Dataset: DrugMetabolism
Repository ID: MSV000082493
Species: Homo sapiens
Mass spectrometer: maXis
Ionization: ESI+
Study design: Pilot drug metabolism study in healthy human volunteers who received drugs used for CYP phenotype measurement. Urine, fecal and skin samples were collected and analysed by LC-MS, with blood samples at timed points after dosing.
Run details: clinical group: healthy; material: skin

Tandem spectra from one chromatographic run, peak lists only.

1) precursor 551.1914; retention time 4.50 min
Intense (above 50% of base peak): 149.0562. Moderate (15-50%): 193.0833. Faint (below 15%): 105.0278, 150.0585, 194.0887, 341.1000, 342.1007.

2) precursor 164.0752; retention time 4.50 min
Intense (above 50% of base peak): 105.0285, 164.0750. Faint (below 15%): 106.0304.

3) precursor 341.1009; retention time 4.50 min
Intense (above 50% of base peak): 163.0720. Faint (below 15%): 105.0283, 164.0746, 296.2957.

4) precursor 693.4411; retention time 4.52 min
Intense (above 50% of base peak): 693.4389. Faint (below 15%): 87.0404, 89.0535, 121.0612, 133.0816, 177.1094, 188.1005, 221.1390, 291.2329, 335.2178, 337.1041, 338.1071, 690.4649, 691.4375.

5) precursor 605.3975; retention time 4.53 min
Intense (above 50% of base peak): 425.3397, 426.3427, 603.4042. Moderate (15-50%): 133.0814, 337.1011, 365.1334. Faint (below 15%): 89.0534, 124.0779, 155.0982, 177.1072, 253.1431, 261.1090, 291.2290, 427.3547.

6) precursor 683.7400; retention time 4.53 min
Intense (above 50% of base peak): 683.7354. Moderate (15-50%): 365.1342, 366.1392, 681.7427, 682.0778. Faint (below 15%): 89.0546, 133.0805, 177.1089, 188.1026, 337.1013, 338.1093, 451.2273, 680.4645, 681.3928.

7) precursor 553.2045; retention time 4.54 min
Intense (above 50% of base peak): 553.2048. Moderate (15-50%): 388.3033. Faint (below 15%): 89.0534, 106.0451, 133.0817, 149.0597, 177.1090, 221.1326, 333.0917, 334.0961, 389.3129, 431.1661, 551.3204, 551.6626.

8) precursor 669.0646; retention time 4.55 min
Intense (above 50% of base peak): 669.0583. Moderate (15-50%): 667.0638, 667.4017. Faint (below 15%): 89.0522, 124.0749, 133.0828, 166.0885, 177.1095, 188.0995, 210.1158, 232.1285, 291.2312, 407.2064, 666.7168.

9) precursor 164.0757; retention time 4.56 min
Intense (above 50% of base peak): 105.0282. Moderate (15-50%): 164.0753. Faint (below 15%): 106.0316.

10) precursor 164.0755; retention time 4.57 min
Intense (above 50% of base peak): 105.0281. Moderate (15-50%): 164.0751. Faint (below 15%): 106.0308.

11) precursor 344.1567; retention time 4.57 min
Intense (above 50% of base peak): 163.0721. Faint (below 15%): 105.0282, 164.0755.

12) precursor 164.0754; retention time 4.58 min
Intense (above 50% of base peak): 105.0282. Moderate (15-50%): 164.0757. Faint (below 15%): 106.0315.
